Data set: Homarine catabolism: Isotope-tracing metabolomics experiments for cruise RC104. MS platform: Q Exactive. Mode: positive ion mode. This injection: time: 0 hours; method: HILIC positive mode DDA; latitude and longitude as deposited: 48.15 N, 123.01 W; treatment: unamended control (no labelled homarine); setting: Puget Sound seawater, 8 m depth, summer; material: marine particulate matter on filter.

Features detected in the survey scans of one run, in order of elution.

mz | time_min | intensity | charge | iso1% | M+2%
195.123 | 0.21 | 6.9e3 | - | - | -
143.081 | 0.33 | 6.1e3 | - | - | -
231.929 | 0.36 | 6.8e3 | - | - | -
213.094 | 0.43 | 8.1e3 | - | - | -
227.162 | 0.43 | 6.2e3 | - | - | -
213.094 | 0.48 | 6.9e3 | - | - | -
195.123 | 0.68 | 8.3e3 | - | - | -
86.097 | 0.73 | 7.1e3 | - | - | -
101.108 | 0.81 | 7.0e3 | - | - | -
537.165 | 0.81 | 6.6e3 | - | - | -
195.122 | 0.83 | 7.8e3 | - | - | -
202.918 | 0.83 | 5.9e3 | - | - | -
213.094 | 0.91 | 6.6e3 | - | - | -
138.055 | 0.96 | 5.9e3 | - | - | -
168.069 | 1.08 | 6.9e3 | - | - | -
294.009 | 1.08 | 6.1e3 | - | - | -
246.243 | 1.08 | 5.8e3 | - | - | -
213.094 | 1.13 | 5.9e3 | - | - | -
224.881 | 1.18 | 6.3e3 | - | - | -
580.336 | 1.25 | 7.3e3 | - | - | -
124.044 | 1.28 | 6.9e3 | - | - | -
213.094 | 1.28 | 6.0e3 | - | - | -
473.264 | 1.31 | 2.7e4 | 1 | 35 | -
464.252 | 1.35 | 4.1e4 | 1 | 23 | -
462.236 | 1.35 | 9.5e3 | - | - | -
522.294 | 1.38 | 2.5e4 | 1 | 22 | -
442.337 | 1.38 | 1.7e4 | - | - | -
382.279 | 1.38 | 9.2e3 | - | - | -
384.295 | 1.40 | 4.1e4 | 1 | 23 | -
404.195 | 1.40 | 1.3e4 | - | - | -
293.191 | 1.40 | 1.2e4 | - | - | -
406.295 | 1.40 | 1.0e4 | - | - | -
364.284 | 1.43 | 1.3e4 | - | - | -
337.256 | 1.43 | 6.9e3 | - | - | -
393.195 | 1.43 | 6.5e3 | - | - | -
406.210 | 1.45 | 4.0e4 | 1 | 21 | -
354.285 | 1.45 | 2.2e4 | - | - | -
331.209 | 1.45 | 1.7e4 | - | - | -
434.242 | 1.45 | 1.5e4 | - | - | -
456.223 | 1.45 | 1.4e4 | - | - | -
